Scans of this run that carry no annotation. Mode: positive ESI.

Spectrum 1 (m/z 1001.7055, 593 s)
large, above 20% of base peak: [325.2108 933.7153 845.6281 653.4778 846.6328 326.2155]
small, below 20%: [915.7086 934.7206 339.1888 341.2062 661.4771 335.2185 935.7274 654.4683 680.5036 916.7319 763.5853 317.2109 764.5906 793.6056 373.2355 917.7151 619.4269 374.2361 847.6336 620.4176 655.4766 323.1938]

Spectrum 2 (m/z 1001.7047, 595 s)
large, above 20% of base peak: [325.2091 933.7142 845.6287 653.4726 846.6340 326.2127]
small, below 20%: [915.7061 934.7228 339.1907 935.7223 916.7145 680.4995 335.2165 765.5923 764.5978 793.6096 340.1917 804.6040 341.1981 654.4728 373.2349 569.3781 917.7115 317.2061 847.6278 693.5021 327.2187 399.2433]

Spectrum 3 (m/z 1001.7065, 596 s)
large, above 20% of base peak: [325.2123 653.4757 933.7119 845.6263 934.7189 326.2130 654.4734 915.7120 339.1934]
small, below 20%: [846.6283 373.2353 916.7112 804.6204 764.5958 341.2037 681.4955 680.4937 793.5943 794.6071 803.6103 335.2257 917.7098 461.3621 935.7159 399.2519 805.6270 847.6379 763.5726]

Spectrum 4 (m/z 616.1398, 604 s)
large, above 20% of base peak: [616.1393 241.0917 357.0650 287.0068 358.0636 167.0562 239.0981 301.0573 240.0935 420.9947 285.0069 359.0695 421.9915 300.0669 356.0729 286.0148 422.9905 346.9757 302.0602 402.9816]
small, below 20%: [288.0058 221.0811 149.0435 242.0971 360.0843 225.0404 303.0226 355.0707]

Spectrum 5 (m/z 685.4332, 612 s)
large, above 20% of base peak: [685.4324]
small, below 20%: [685.2849]

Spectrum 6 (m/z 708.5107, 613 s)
large, above 20% of base peak: [551.3273 495.2639 607.3882 663.4511 552.3289 608.3917 664.4537 496.2678]
small, below 20%: [439.2004 553.3329 609.4030 665.4553 440.2067]

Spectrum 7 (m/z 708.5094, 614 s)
large, above 20% of base peak: [495.2651 551.3270 607.3908 663.4545 552.3305 608.3931 496.2676 439.2022]
small, below 20%: [664.4551 553.3312 497.2726 609.3883 440.2064]

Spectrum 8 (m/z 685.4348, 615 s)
large, above 20% of base peak: [685.4329]
small, below 20%: [497.2793]

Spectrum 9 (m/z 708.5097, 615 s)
large, above 20% of base peak: [495.2644 551.3247 607.3904 496.2672 663.4532 552.3298 608.3920 439.2045]
small, below 20%: [664.4572 553.3359 497.2713 609.3991 300.3248 440.2025]

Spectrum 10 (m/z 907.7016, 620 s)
large, above 20% of base peak: [821.6214 779.5792 907.7035 889.6867 822.6351 780.5840 333.2004 781.5934 461.3572 861.6559 656.4859 651.4604 890.6760 823.6309 769.5742 575.4976 501.3528]
small, below 20%: [739.5941 377.2681 597.4880 573.4885 279.1592 315.1922 545.3761 740.5961 523.3372 683.5064 462.3682]

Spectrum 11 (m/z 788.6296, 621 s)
large, above 20% of base peak: [720.6483 721.6448 184.0754]
small, below 20%: [124.0866 722.6625 722.6031 739.4091 742.6337 195.1006 185.0901 299.0568 284.3345 706.6333 741.4434 320.2154 457.3908 740.4086 497.3529 559.5109 575.5392 368.3589 675.5116 277.2212 319.0487 238.9742 410.4159]

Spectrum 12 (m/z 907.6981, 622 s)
large, above 20% of base peak: [779.5818 821.6275 907.6997 822.6279 781.5880 333.2016 861.6523 780.5927 889.6960 890.7028 656.4912 740.5970 782.6003 651.4651 335.2147 862.6643 207.1001 669.4943 461.3644 769.5936 315.1903 597.4828 545.3743]
small, below 20%: [739.5911 633.4471 777.5621 657.5055 575.4945]

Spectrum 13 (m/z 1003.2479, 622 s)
large, above 20% of base peak: [1003.2432 355.0683]
small, below 20%: [356.0692 357.0671 359.0261 805.5988 371.0995 299.0605 325.2106 372.0981 429.0870 431.0907 373.0940 430.0864 806.5974 300.0585 358.0689 933.7147 360.0278 653.4670 301.0578 297.0808 223.0621 374.0894 285.0093 167.0590 447.1118 446.1171]

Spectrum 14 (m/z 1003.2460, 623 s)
large, above 20% of base peak: [1003.2441 355.0689 356.0697 357.0660]
small, below 20%: [299.0619 359.0262 371.0995 429.0884 360.0289 300.0605 373.0932 372.1025 223.0636 361.0248 431.0832 805.5936 447.1113 430.0897 325.2070 301.0587 285.0062 167.0557 297.0775 806.6058 358.0676 446.1205 432.0865 933.7111]

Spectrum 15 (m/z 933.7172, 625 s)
large, above 20% of base peak: [805.5970 806.5978 933.7192 847.6417]
small, below 20%: [807.6052 915.7060 916.7086 682.5172 795.6095 333.1985 931.2235 930.2237 848.6465 932.2139 525.3574 917.7120 766.6025 653.4736 623.5040 683.5146 887.6890 527.3635 695.5254 888.6747 887.6590 485.3590 765.5919 601.5179]

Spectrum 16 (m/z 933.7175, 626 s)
large, above 20% of base peak: [805.5972 806.5976 933.7162 807.6037 915.7012 847.6447]
small, below 20%: [333.2003 887.6830 916.7135 682.5167 848.6481 766.6071 653.4745 527.3735 795.6094 315.1903 930.2234 931.2261 765.6011 846.6424 207.1003 808.6056 695.5298 888.6794 651.4621 683.5216 525.3577 804.6119]

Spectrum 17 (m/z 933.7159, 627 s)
large, above 20% of base peak: [805.5967 806.6011 933.7158 807.6063 915.7032]
small, below 20%: [847.6414 887.6729 333.2027 916.7117 766.6050 695.5169 808.6124 682.5103 653.4761 848.6453 683.5162 207.0966 651.4521 888.6707 485.3575 846.6707 654.4703 527.3713 795.6166 845.6465 655.4733 623.5001 613.4441]

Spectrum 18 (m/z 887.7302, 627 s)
large, above 20% of base peak: [461.3608 449.2846 887.7303 240.0616 462.3640 573.4784 715.5913 377.2693 253.0689 533.3755 716.5869 450.2975 632.4976 745.5912 491.3306 574.4911 436.2747]
small, below 20%: [437.3550 437.2843 645.5010 181.0457 279.2319 646.5037 603.4572 547.3866 733.6052 177.1244 561.4079]

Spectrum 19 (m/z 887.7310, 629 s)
large, above 20% of base peak: [461.3592 887.7352 449.2839 645.5046 573.4822 377.2632 715.5843 240.0635 869.7280 745.5891 462.3611 253.0693 436.2809 870.7278 533.3783 505.3480 181.0475]
small, below 20%: [267.0779 391.2793 716.5931 319.2203 632.5107 631.4885 450.2890 520.3764 337.2373 534.3828 574.4850]

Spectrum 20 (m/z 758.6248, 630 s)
large, above 20% of base peak: [690.6340 691.6469 671.5217]
small, below 20%: [184.0746 692.6389 672.5200 391.2789 260.0930 173.1167 684.5366 673.5198 165.0764 663.4416 134.0674 243.1024]

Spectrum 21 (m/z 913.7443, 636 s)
large, above 20% of base peak: [913.7461 461.3615 911.7368 741.6017 781.5881 783.6033 599.4921 475.3019 462.3680 487.3792 240.0596 658.5161 782.5955 319.2182 656.4947 739.5963 771.6133 337.2313 670.5061]
small, below 20%: [671.5061 895.7325 823.6474 910.7138 488.3761 785.6249 742.6018 637.4801 615.4963]

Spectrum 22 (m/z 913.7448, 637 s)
large, above 20% of base peak: [913.7474 911.7240 781.5953 741.5914 656.4919 462.3601 658.5156 461.3607 782.5952 449.2819 657.5054 771.6086 759.6101 487.3769 599.4982 560.4006 739.5812 505.3454 740.5906 573.4029 559.3992 377.2667 783.6046 743.5971 785.6180 742.5942 659.5062 671.5266]

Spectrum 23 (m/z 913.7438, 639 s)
large, above 20% of base peak: [461.3558 913.7457 781.5970 911.7375 782.5939 741.5978 658.5017 599.4946 487.3738 740.5912 739.5862 895.7297 656.4971 742.6045 505.3481 759.6234 671.5223 462.3650 319.2231 785.6152 893.7276 377.2677 573.4124 823.6290 475.3014 533.3828 597.4737 337.2361]

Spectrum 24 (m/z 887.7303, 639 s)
large, above 20% of base peak: [461.3544 887.7338 449.2820 377.2687 573.4800 797.6278 462.3619 885.7133 378.2681 240.0619 867.7080 715.5917 798.6368 574.4887 436.2792 745.6036 463.2924 253.0627 869.7209]
small, below 20%: [335.2186 181.0482 632.4890 437.3522 576.4191 547.3895 533.3845 319.2228 646.5090]

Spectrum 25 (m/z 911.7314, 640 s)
large, above 20% of base peak: [911.7277 781.5901 782.6039 461.3591 487.3738 505.3452 658.5143 741.6067 377.2588 739.5817 893.7224 319.2242]
small, below 20%: [657.5034 740.5860 783.6030 599.5004 742.6058 785.6147 656.4907 823.6321 894.7204 253.0649 909.7035 449.2811 895.7204 560.4037 908.7220 893.6701]

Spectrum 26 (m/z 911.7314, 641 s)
large, above 20% of base peak: [781.5957 911.7344 782.5930 461.3600 487.3784 909.7036 658.5078 449.2843 599.4954 771.6108 783.6083 740.5984 319.2206 597.4811 741.5986 893.7228 377.2692 785.6238 335.2169 656.5031 739.5756]
small, below 20%: [757.5932 672.5275 895.7313 669.5067 545.3808 760.6111 501.3531]

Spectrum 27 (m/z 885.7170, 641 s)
large, above 20% of base peak: [461.3601 867.7055 885.7168 797.6212 798.6279 449.2873 868.7099 573.4828 240.0610 745.5967 317.2094 377.2612 746.5985 253.0667 335.2117 629.4816 181.0471 715.5862 589.4747 533.3765 645.5269 551.5001]
small, below 20%: [462.3605 716.5841 632.5089 519.3671 631.4968 646.5259]

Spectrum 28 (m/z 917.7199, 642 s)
large, above 20% of base peak: [917.7220 637.4813 319.2227]
small, below 20%: [785.6251 915.7439 914.7380 638.4868 599.5103 639.4934 461.3574 786.6240 253.0720 742.6000 320.2287 573.4104 476.3040 772.6035 741.6030 488.3781 913.7298 377.2617 600.5036 506.3446 784.5995 598.4963 701.5712 561.3824 895.7131]

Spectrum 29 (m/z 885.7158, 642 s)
large, above 20% of base peak: [797.6274 461.3599 885.7233 798.6302 867.7131 317.2109 868.7150 449.2826 335.2220 645.4960 377.2648 573.4816 462.3642 240.0618 533.3828 181.0472 715.5753 611.4638 632.4982]
small, below 20%: [745.5838 746.6018 869.7238 391.2805 450.2897 239.2344 436.2766 247.1284 253.0661]

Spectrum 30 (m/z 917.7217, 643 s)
large, above 20% of base peak: [917.7217]
small, below 20%: [637.4814 785.6354 638.4829 915.7516 487.3728 913.7396 319.2250 461.3621 914.7527 600.5057 599.4868 301.2141 377.2740 771.6210 895.7244 659.5150 597.4884 320.2158 601.5101 743.6117 671.5250 449.2904 786.6268 741.5986 505.3521 621.4911 309.1258]

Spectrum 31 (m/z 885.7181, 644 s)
large, above 20% of base peak: [797.6285 461.3596 885.7222 798.6332 335.2213 449.2908 867.7061 573.4851 715.5835 240.0617]
small, below 20%: [868.7137 645.5093 745.5975 377.2648 629.4833 317.2100 551.5048 716.5903 462.3633 533.3811 611.4708 630.4776 253.0664 505.3487 574.4791 489.3601 450.2846 575.4265]

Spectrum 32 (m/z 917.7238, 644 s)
large, above 20% of base peak: [917.7252]
small, below 20%: [319.2243 637.4858 915.7578 638.4882 786.6321 914.7839 785.6227 320.2197 599.5060 742.6113 317.2085 487.3832 505.3535 475.3081 391.2804 461.3630 181.0499 896.7427 600.5055 741.5983 621.4954 913.7560 301.2093 658.5137 476.3136 915.6988 309.1328]

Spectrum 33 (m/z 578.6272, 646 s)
large, above 20% of base peak: [578.6250 300.3256]
small, below 20%: [576.6396 324.3618 562.6332 326.3734 239.2360 352.3885 296.3319 270.3116 328.3544 282.3192 338.3836 301.3336 356.3851 107.0765 339.3911 284.3350 575.6401 342.3582 295.2889 119.0923 493.5399 101.0602]

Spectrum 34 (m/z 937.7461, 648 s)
large, above 20% of base peak: [807.6087 937.7441 808.6160 935.7166 695.5190 783.6194]
small, below 20%: [934.7147 475.3020 811.6411 487.3748 809.6257 765.5858 766.5971 655.4830 683.5173 682.5273 333.2038 767.6147 207.0976 920.7521 795.5823 245.2349 623.5012 849.6468 559.4005 919.7109 933.7110 813.6129]

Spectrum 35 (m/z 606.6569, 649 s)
large, above 20% of base peak: [606.6558]
small, below 20%: [328.3577 296.3324 323.3294 267.2680 352.3900 282.3179 284.3357 590.6550 340.3864 604.6693 353.3943 97.1041 339.3830 352.3636 329.3550 356.3715 268.2669 326.3402 591.6741 604.6164 298.3170 296.2589 324.3328 338.3483 588.6443 338.3808 98.0893]

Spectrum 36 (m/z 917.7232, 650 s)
large, above 20% of base peak: [917.7219]
small, below 20%: [637.4790 319.2237 638.4813 785.6198 621.4873 786.6299 599.4971 915.7626 915.7067 301.2168 639.4844 320.2238 672.5337 601.5139 317.2033 787.6239 597.4844 914.7585 600.5065 773.6262 825.6499 897.7360 853.7256 207.0936 914.2081 149.1327 622.5061]

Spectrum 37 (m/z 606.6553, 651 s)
large, above 20% of base peak: [606.6570]
small, below 20%: [323.3332 352.3905 328.3556 296.3276 267.2676 284.3263 604.6389 604.6873 298.3102 300.3225 326.3731 590.6595 353.4091 340.3976 338.3733 370.3581 282.3136 268.2889 591.6599 324.3382 354.3696 101.1015 473.4207 408.4208 311.3464 284.2971 355.0619]

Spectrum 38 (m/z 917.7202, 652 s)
large, above 20% of base peak: [917.7212]
small, below 20%: [637.4818 319.2239 785.6301 638.4766 915.7391 786.6311 320.2270 621.4902 599.5071 639.4819 301.2126 597.4858 622.4948 317.2148 598.4993 635.4532 915.1874 914.2004 787.6534 600.4960 601.5103 825.6543 123.1185 263.2302 913.7354 502.3503 181.0468]

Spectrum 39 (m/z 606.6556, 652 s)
large, above 20% of base peak: [606.6537]
small, below 20%: [328.3571 296.3281 323.3282 352.3921 267.2670 604.6617 604.6284 282.3124 283.3197 353.4041 590.6606 340.4008 298.3106 329.3566 356.3776 338.3811 371.2400 284.3329 310.3083 212.2285 336.3635 268.2670 532.5821 370.3628 454.4902 324.3259 400.4155]

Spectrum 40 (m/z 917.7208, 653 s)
large, above 20% of base peak: [917.7220 637.4815]
small, below 20%: [319.2249 785.6245 638.4903 786.6295 621.4815 915.2051 916.1995 915.7637 915.7119 599.4978 320.2268 301.2115 639.4869 914.2016 787.6398 913.7562 317.2091 825.6522 597.4789 261.2206 337.2422 637.4097 207.0999 622.5013 501.3505 914.7603]

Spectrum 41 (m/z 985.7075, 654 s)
large, above 20% of base peak: [917.7187 918.7263]
small, below 20%: [919.7423 918.6484 919.7051 355.0688 637.4755 785.6480 335.2200 853.7491 825.6540 303.2222 320.2402 916.7154 785.6133 301.2218 601.5264 899.7039 319.2217 915.7600 915.9986 261.2174 489.2759 565.6373 167.0559 560.4011 329.2252 405.1482]

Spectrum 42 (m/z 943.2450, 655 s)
large, above 20% of base peak: [943.2416 355.0731 356.0677 237.0755 357.0649 359.0263 299.0616 300.0653 361.0298 372.1045 685.4612 877.7333 239.0732 431.0894 813.6605 371.1030 238.0784]
small, below 20%: [226.0431 447.1146 240.0965 429.0916 167.0549 813.5718 879.7380 285.0070 373.0946 286.0081 939.7888]

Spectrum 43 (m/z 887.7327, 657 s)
large, above 20% of base peak: [757.5986 758.5981 756.6191]
small, below 20%: [887.7291 645.5091 501.3754 573.4859 574.4857 447.3481 391.2789 759.6054 885.7043 377.2677 449.2856 392.2869 701.5642 646.5082 797.6367 798.6471 869.7098 505.3393 870.7217 448.3497 573.3864 755.6255 756.5450 491.3389 533.3788]

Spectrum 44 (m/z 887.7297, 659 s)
large, above 20% of base peak: [757.5991 758.6015 887.7325 756.6212]
small, below 20%: [645.5073 573.4782 447.3426 759.6154 501.3468 449.2884 240.0579 755.6198 797.6222 491.3305 701.5598 448.3479 745.5876 869.7034 377.2698 760.6144 391.2852 646.5044 885.7109 687.5466 501.3891 574.3958 870.7260 573.3722]

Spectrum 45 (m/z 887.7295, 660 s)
large, above 20% of base peak: [757.5955 758.5959 887.7280 756.6107]
small, below 20%: [645.5038 573.4822 447.3387 869.7189 759.5986 885.7178 646.4963 574.4808 377.2598 501.3774 240.0592 727.5793 755.6145 436.2729 501.3556 573.3952 702.5738 253.0697 870.7123 517.3798 519.3763 701.5641 502.4021 449.2782]

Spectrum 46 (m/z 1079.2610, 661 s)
large, above 20% of base peak: [1079.2622 1077.2629]
small, below 20%: [357.0696 355.0622 373.0976 429.0916 358.0734 356.0702 299.0616 359.0301 226.9493 301.0595 371.1048 360.0291 431.0870 287.0086 374.0885 447.1076 372.1003 430.0914]

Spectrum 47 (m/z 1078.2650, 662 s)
large, above 20% of base peak: [1078.2627 355.0690 357.0654 371.1011]
small, below 20%: [372.1003 359.0245 356.0709 373.0949 429.0903 358.0651 299.0618 361.0252 431.0842 300.0620 360.0236 446.1163 374.0902 167.0572 430.0869 448.1173 447.1196 285.0087 239.0923 301.0580 223.0650 225.0548 297.0817 445.1208]

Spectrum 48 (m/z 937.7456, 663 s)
large, above 20% of base peak: [807.6115 937.7479 935.7321 808.6155 849.6542 485.3580 680.4997 850.6585 781.5951 473.2881 919.7215 782.5981 920.7449 621.4805 655.4874 809.6088]
small, below 20%: [917.7164 319.2180 765.5884 529.3519 797.6254 335.2178 486.3580 834.6356 637.4821 764.5965 569.3753 623.4293]

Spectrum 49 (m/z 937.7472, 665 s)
large, above 20% of base peak: [807.6138 937.7458 808.6174 935.7334 485.3569 849.6558 680.5064 781.5959 763.5930 764.5891 809.6294 850.6753 655.4885 919.7371 833.6329]
small, below 20%: [920.7376 337.2388 693.5143 486.3692 473.2874 917.7277 765.6003 525.3593 782.5946 319.2258 793.5946 623.5021 637.4816]

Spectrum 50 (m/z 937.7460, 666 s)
large, above 20% of base peak: [807.6149 937.7449 808.6188 849.6576 935.7297 485.3600 919.7273 781.5912 680.4933 850.6591]
small, below 20%: [763.5873 920.7412 833.6221 681.5037 765.5943 335.2205 809.6306 764.5843 337.2341 655.4920 637.4820 806.6043 401.2674 319.2222 486.3589 473.2837 639.5000 599.4350]

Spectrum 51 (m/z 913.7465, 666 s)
large, above 20% of base peak: [783.6158 913.7430 784.6141 782.6382 781.6039 911.7308 461.3553 785.6236 671.5207 658.5097]
small, below 20%: [742.6040 672.5216 319.2248 771.6161 741.5913 896.7430 895.7437 181.0465 599.4988 377.2650 449.2817 823.6594 600.5031 824.6441 207.1002 559.4033 573.4139 253.0680]

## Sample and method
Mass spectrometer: maXis
Study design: Fungus gardens of the ant Trachymyrmex septentrionalis colonized with the fungal strain JKS1884 were deconstructed into many sub-samples and extracted for metabolomics. The design maps chemistry across fungus garden pieces, with ants, blanks and standards as controls.
Sample: method: C18 reverse phase, ESI positive, maXis Q-TOF; run type: blank
Project: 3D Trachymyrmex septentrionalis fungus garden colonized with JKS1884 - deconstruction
